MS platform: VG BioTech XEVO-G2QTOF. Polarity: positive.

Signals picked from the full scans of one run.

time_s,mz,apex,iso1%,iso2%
760,245.115,9.5e2,-,-
761,158.117,6.8e2,14,-
762,128.106,1.9e3,-,-
764,124.086,6.1e2,-,-
765,245.115,8.4e2,-,-
766,633.124,7.7e2,-,-
766,284.911,9.3e2,-,-
767,158.117,1.4e3,-,-
767,110.008,1.3e3,-,-
767,313.904,7.8e2,-,-
767,114.016,7.6e2,-,-
767,135.080,7.0e2,-,-
767,226.011,6.3e2,-,-
767,99.968,6.3e2,-,-
767,417.176,6.2e2,-,-
767,113.099,6.2e2,-,-
767,91.503,2.1e3,-,-
767,160.097,2.0e3,-,-
767,485.107,1.8e3,-,-
767,975.544,1.4e3,38,17
767,121.064,1.1e3,-,-
767,351.070,1.1e3,-,-
767,337.087,8.0e2,-,-
767,411.096,7.9e2,-,-
767,138.055,7.6e2,-,-
767,455.128,7.2e2,-,-
767,335.073,1.4e3,-,-
767,392.039,6.7e2,-,-
767,142.085,6.3e2,-,-
767,127.038,8.9e2,-,-
767,203.562,1.1e3,23,-
767,178.990,9.9e2,-,-
767,354.931,9.2e2,-,-
767,399.044,6.6e2,-,-
767,445.049,2.1e3,18,33
767,343.920,6.9e2,-,-
767,608.280,6.3e2,-,-
767,200.023,6.1e2,-,-
767,309.008,5.9e2,-,-
767,220.538,1.0e3,30,-
767,163.038,8.2e2,-,-
767,148.060,7.8e2,-,-
767,624.285,7.8e2,-,-
767,94.546,6.4e2,-,-
768,302.896,7.6e2,-,-
768,137.963,7.0e2,-,-
768,182.984,1.9e3,18,-
768,130.050,9.7e2,-,-
768,181.988,9.1e2,-,-
768,257.939,6.2e2,-,-
768,110.019,2.1e3,-,-
768,131.533,1.6e3,-,-
768,291.890,1.0e3,-,-
768,158.985,9.9e2,-,-
768,293.885,9.0e2,-,-
768,497.256,6.4e2,-,-
768,188.978,1.9e3,-,-
768,145.954,1.7e3,10,19
768,141.958,1.1e3,-,-
768,144.989,6.7e2,-,-
768,113.101,6.5e2,-,-
768,99.512,8.5e2,-,-
768,132.531,7.6e2,-,-
768,154.966,7.3e2,-,-
768,143.980,6.8e2,-,-
768,115.963,1.2e3,-,-
768,114.016,9.1e2,-,-
768,89.506,7.3e2,-,-
768,195.993,1.2e3,-,-
768,174.956,8.9e2,-,-
768,125.984,6.7e2,-,-
769,201.974,9.9e2,-,-
769,91.006,7.4e2,-,-
769,102.033,6.4e2,-,-
770,256.914,6.2e2,-,-
772,140.950,6.0e2,-,-
772,158.002,1.5e3,-,-
772,126.972,1.2e3,13,-
772,130.007,9.3e2,-,-
772,149.987,6.5e2,-,-
773,182.985,7.2e2,-,-
773,143.039,6.2e2,-,-
773,167.998,1.2e3,-,-
774,172.956,7.6e2,-,-
774,174.955,1.2e3,-,-
774,241.885,6.3e2,-,-
775,256.916,8.5e2,-,-
776,165.982,8.7e2,-,-
776,241.884,1.7e3,-,-
776,282.910,1.2e3,-,-
777,254.916,7.8e2,-,-
779,282.909,7.4e2,-,-
779,139.988,6.1e2,-,-
780,89.506,1.6e3,-,-
780,110.520,7.2e2,-,-
780,98.511,6.5e2,-,-
780,154.990,1.8e3,-,-
780,169.976,1.1e3,-,-
781,186.954,8.8e2,-,-
782,169.977,1.0e3,-,-
783,112.017,8.8e2,-,-
785,158.003,9.9e2,-,-
786,171.993,1.2e3,11,-
786,199.988,6.5e2,-,-
789,169.976,8.5e2,-,-
789,169.978,9.1e2,-,-
790,89.506,8.6e2,-,-
791,199.988,6.4e2,-,-
793,184.985,6.8e2,-,-
793,159.966,6.0e2,-,-
795,128.951,1.6e3,-,-
795,186.956,1.9e3,-,-
797,169.977,6.7e2,-,-
800,169.975,5.9e2,-,-
801,159.966,6.5e2,-,-
801,184.986,6.2e2,-,-
806,142.961,6.9e2,-,-
807,139.963,6.2e2,-,-
812,163.940,7.4e2,-,-
814,159.967,7.8e2,-,-
815,142.961,6.7e2,-,-
815,139.962,7.1e2,-,-
815,143.959,6.5e2,-,-
815,117.935,6.8e2,-,-
818,159.968,8.5e2,6,-
819,163.940,7.3e2,-,-
820,117.934,5.9e2,-,-
821,97.969,6.6e2,-,-
825,159.966,6.7e2,-,-
825,159.969,7.9e2,-,-
826,163.940,7.2e2,-,-
827,97.969,6.1e2,-,-
829,182.985,9.0e2,-,-
829,159.966,7.5e2,-,-
830,159.969,6.3e2,-,-
831,186.956,9.3e2,-,-
831,159.971,6.2e2,-,-
831,163.940,7.1e2,-,-
834,113.963,1.3e3,-,-
834,186.956,9.2e2,-,-
835,159.967,7.3e2,-,-
835,128.951,9.0e2,-,-
835,118.942,1.8e3,-,-
836,143.959,6.7e2,-,-
838,113.965,8.5e2,-,-
840,159.967,7.2e2,-,-
843,159.969,7.6e2,-,-
845,182.984,7.0e2,-,-
847,163.940,7.9e2,-,-
852,163.938,5.8e2,-,-
852,186.956,1.1e3,-,-
856,159.968,7.6e2,-,-
858,186.956,1.2e3,12,-
860,145.929,6.1e2,-,-
865,159.967,6.8e2,-,-
867,163.940,8.0e2,-,-
879,163.940,6.2e2,-,-
880,163.938,5.9e2,-,-
884,163.940,7.0e2,-,-
885,118.942,7.3e2,-,-
891,186.955,8.6e2,-,-
892,113.963,6.1e2,-,-
893,186.958,9.0e2,-,-
897,186.956,9.3e2,-,-
897,163.942,6.4e2,17,-
898,113.963,6.5e2,-,-
